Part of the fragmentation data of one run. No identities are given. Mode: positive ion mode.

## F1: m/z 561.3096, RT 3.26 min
217.018[1.00]; 367.280[0.12]; 561.306[0.29]

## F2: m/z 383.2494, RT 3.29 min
323.226[1.00]; 324.231[0.06]; 341.234[0.20]; 383.249[0.16]

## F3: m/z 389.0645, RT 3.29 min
116.969[0.33]; 195.037[1.00]; 329.244[0.08]; 371.052[0.23]; 389.066[0.09]

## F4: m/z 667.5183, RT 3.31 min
309.209[0.16]; 323.224[0.38]; 327.220[0.06]; 341.235[0.09]; 383.254[0.07]; 607.494[0.38]; 667.517[1.00]

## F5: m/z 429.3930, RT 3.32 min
59.063[0.30]; 85.045[0.30]; 109.107[0.27]; 155.104[0.25]; 195.043[0.28]; 207.175[0.19]; 253.251[0.42]; 309.257[0.35]; 369.244[0.38]; 371.050[0.76]; 371.074[0.76]; 411.374[0.13]; 411.391[1.00]

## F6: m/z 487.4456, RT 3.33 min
59.063[0.49]; 142.940[0.34]; 175.046[0.11]; 232.983[0.22]; 307.238[0.28]; 307.252[0.82]; 323.231[0.31]; 324.907[0.16]; 325.237[0.10]; 325.260[0.05]; 325.274[0.16]; 329.240[0.46]; 367.276[0.68]; 367.291[0.22]; 383.286[0.22]; 385.335[0.17]; 427.018[1.00]; 427.285[0.47]; 427.310[0.24]; 427.331[0.21]; 427.368[0.24]; 445.019[0.06]; 446.243[0.18]; 487.452[0.85]

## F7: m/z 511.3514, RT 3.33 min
59.064[0.19]; 104.112[0.07]; 105.108[0.07]; 494.415[0.06]; 511.352[1.00]

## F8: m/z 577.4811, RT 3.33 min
232.984[0.18]; 250.993[0.07]; 265.218[0.05]; 279.233[0.05]; 293.004[0.07]; 405.374[0.13]; 413.341[0.04]; 419.389[0.19]; 431.350[0.04]; 435.353[0.07]; 449.368[0.19]; 477.399[0.05]; 517.255[0.82]; 523.444[0.07]; 535.275[0.05]; 536.245[0.05]; 541.449[0.05]; 541.471[0.07]; 559.471[0.88]; 560.405[0.04]; 577.477[1.00]

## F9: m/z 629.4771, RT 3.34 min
59.067[0.03]; 89.060[0.01]; 195.030[0.02]; 345.238[0.13]; 415.241[0.01]; 416.257[0.04]; 435.396[0.13]; 597.438[0.07]; 629.477[1.00]

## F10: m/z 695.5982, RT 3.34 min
59.063[0.04]; 217.018[0.28]; 351.304[1.00]; 411.050[0.27]; 429.044[0.09]; 580.542[0.39]; 617.435[0.05]; 635.438[0.09]; 635.466[0.27]; 695.599[0.24]

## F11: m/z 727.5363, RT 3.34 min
309.213[0.11]; 323.226[0.16]; 341.235[0.05]; 383.251[0.11]; 443.265[0.19]; 607.487[0.08]; 607.513[0.07]; 667.518[1.00]; 727.543[0.10]

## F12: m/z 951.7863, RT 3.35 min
309.212[0.06]; 607.498[0.12]; 667.514[1.00]; 891.739[0.08]; 951.784[0.16]

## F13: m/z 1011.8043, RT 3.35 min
309.211[0.05]; 635.501[0.08]; 667.516[1.00]; 727.534[0.05]; 727.559[0.04]; 951.794[0.10]; 1011.804[0.48]

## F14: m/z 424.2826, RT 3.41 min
89.062[0.12]; 96.988[0.05]; 133.087[0.04]; 195.036[0.07]; 237.148[0.58]; 239.149[0.34]; 239.164[0.05]; 266.171[0.31]; 323.225[0.97]; 324.230[0.08]; 341.234[0.20]; 383.242[0.26]; 407.263[0.33]; 407.337[0.19]; 424.280[1.00]

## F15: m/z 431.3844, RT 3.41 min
116.969[0.14]; 152.991[0.03]; 161.036[0.12]; 163.154[0.03]; 173.134[0.05]; 175.156[0.03]; 181.157[0.06]; 193.157[0.03]; 195.036[0.50]; 198.180[0.08]; 227.165[0.05]; 228.197[0.19]; 237.084[0.62]; 244.188[0.12]; 244.250[0.12]; 261.015[0.04]; 386.323[0.06]; 413.324[0.08]; 413.347[0.03]; 431.384[1.00]

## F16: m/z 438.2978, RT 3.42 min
113.000[0.13]; 169.026[0.71]; 239.146[0.13]; 421.273[1.00]; 421.351[0.10]

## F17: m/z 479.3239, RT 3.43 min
59.063[0.35]; 314.978[0.05]; 419.225[0.03]; 461.397[0.27]; 479.323[1.00]

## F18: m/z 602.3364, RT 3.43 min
81.020[0.05]; 206.151[0.05]; 217.017[1.00]; 220.165[0.06]; 221.174[0.40]; 222.177[0.14]; 250.176[0.76]; 266.171[0.09]; 266.180[0.08]; 322.280[0.04]; 362.291[0.04]; 362.302[0.13]; 362.311[0.10]; 408.307[1.00]; 415.211[0.07]; 439.345[0.10]; 468.195[0.08]; 482.224[0.23]; 524.149[0.05]; 540.172[0.08]; 542.235[0.05]; 549.519[0.05]; 602.342[0.63]

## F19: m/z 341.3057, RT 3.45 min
57.072[0.03]; 59.064[0.35]; 81.068[0.03]; 85.103[0.02]; 95.085[0.02]; 109.101[0.04]; 151.052[0.03]; 152.065[0.08]; 158.995[0.02]; 165.072[0.15]; 166.076[0.03]; 167.085[0.02]; 168.052[0.05]; 182.078[0.03]; 215.025[0.02]; 226.077[0.02]; 228.092[0.05]; 229.043[0.15]; 247.052[0.02]; 259.065[0.05]; 265.059[0.13]; 280.938[0.03]; 285.280[0.01]; 296.294[0.02]; 323.226[0.18]; 341.308[1.00]

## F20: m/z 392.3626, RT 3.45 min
59.063[1.00]; 149.024[0.59]; 150.027[0.25]; 167.039[0.07]; 234.205[0.09]; 256.265[0.12]; 271.943[0.09]; 279.163[0.08]; 280.163[0.05]; 333.277[0.10]; 392.363[0.44]

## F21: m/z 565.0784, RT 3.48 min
195.037[0.25]; 310.990[0.06]; 329.007[0.16]; 371.054[1.00]; 453.129[0.05]; 509.180[0.06]; 509.201[0.06]

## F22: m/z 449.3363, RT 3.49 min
59.063[1.00]; 116.968[0.20]; 367.277[0.20]; 372.108[0.06]; 389.244[0.16]; 389.265[0.04]; 414.334[0.34]; 431.345[0.04]; 432.337[0.19]; 432.358[0.06]

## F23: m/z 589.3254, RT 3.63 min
59.063[0.18]; 195.033[0.03]; 195.042[0.01]; 201.046[0.05]; 219.052[0.01]; 395.072[0.14]; 395.163[0.01]; 445.026[0.01]; 572.511[0.01]; 589.327[1.00]

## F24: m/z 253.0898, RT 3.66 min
59.063[0.38]; 116.969[0.63]; 134.978[0.05]; 195.036[1.00]; 253.089[0.10]

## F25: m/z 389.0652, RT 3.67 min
116.968[0.27]; 195.036[1.00]; 371.054[0.20]; 389.062[0.07]

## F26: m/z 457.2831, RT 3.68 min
323.225[1.00]; 341.236[0.17]; 397.263[0.12]; 457.284[0.82]

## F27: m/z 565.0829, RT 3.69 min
195.036[0.25]; 268.951[0.06]; 310.997[0.07]; 329.003[0.12]; 371.055[1.00]

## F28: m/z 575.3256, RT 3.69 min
217.018[1.00]; 381.297[0.13]; 575.323[0.32]

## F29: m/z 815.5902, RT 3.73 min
323.225[0.24]; 341.235[0.05]; 397.261[0.10]; 415.272[0.06]; 457.282[1.00]; 663.522[0.10]; 681.532[0.10]; 755.566[0.37]; 815.586[0.81]

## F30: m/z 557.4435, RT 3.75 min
223.049[0.06]; 245.158[0.11]; 323.228[0.17]; 341.232[0.05]; 378.288[1.00]; 415.273[0.12]; 557.444[0.74]

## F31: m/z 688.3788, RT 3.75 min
105.073[0.08]; 253.126[0.12]; 271.132[0.08]; 285.169[0.36]; 303.188[0.12]; 411.194[0.07]; 413.206[0.24]; 415.249[0.10]; 431.226[0.21]; 431.237[0.16]; 508.879[0.06]; 511.233[0.11]; 549.250[0.12]; 549.268[0.23]; 551.290[1.00]; 653.457[0.08]; 671.328[0.64]; 671.352[0.33]; 688.376[0.43]

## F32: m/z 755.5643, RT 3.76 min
323.228[0.30]; 341.233[0.05]; 397.274[1.00]; 415.279[0.22]; 489.315[0.10]; 576.431[0.05]; 663.528[0.30]; 681.534[0.36]; 755.573[0.94]

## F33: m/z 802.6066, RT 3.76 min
178.018[0.19]; 399.294[0.09]; 443.306[0.12]; 444.281[1.00]; 462.278[0.13]; 739.596[0.43]; 740.565[0.14]; 740.605[0.25]; 742.576[0.19]; 742.605[0.09]

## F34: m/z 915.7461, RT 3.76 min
378.289[0.52]; 557.442[1.00]; 736.594[0.21]

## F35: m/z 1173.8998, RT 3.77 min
457.282[0.27]; 755.569[0.23]; 815.588[1.00]

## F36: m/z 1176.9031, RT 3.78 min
460.258[0.17]; 755.569[0.11]; 756.575[0.15]; 818.559[1.00]

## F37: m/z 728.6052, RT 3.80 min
237.176[0.10]; 341.293[0.10]; 370.299[0.91]; 399.286[0.20]; 549.454[1.00]; 728.615[0.12]

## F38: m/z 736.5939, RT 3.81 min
267.268[0.10]; 268.271[0.11]; 269.275[0.04]; 323.225[0.04]; 341.304[0.46]; 342.309[0.61]; 343.312[0.34]; 359.315[0.64]; 360.318[1.00]; 361.321[0.62]; 376.343[0.33]; 377.345[0.55]; 378.289[0.81]; 378.348[0.32]; 415.272[0.04]; 557.442[0.90]; 557.946[0.05]; 736.596[0.15]

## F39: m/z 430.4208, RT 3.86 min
149.132[0.05]; 163.149[0.05]; 191.180[0.05]; 209.191[0.05]; 223.209[0.04]; 233.221[0.04]; 281.249[0.06]; 311.295[0.09]; 339.289[0.27]; 359.366[0.16]; 377.378[0.39]; 384.336[0.05]; 395.312[0.07]; 395.388[1.00]; 413.332[0.06]; 413.358[0.11]

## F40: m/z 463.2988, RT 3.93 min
104.993[0.07]; 329.239[0.09]; 381.298[1.00]; 403.281[0.31]; 463.302[0.29]

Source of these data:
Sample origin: Homo sapiens
Sample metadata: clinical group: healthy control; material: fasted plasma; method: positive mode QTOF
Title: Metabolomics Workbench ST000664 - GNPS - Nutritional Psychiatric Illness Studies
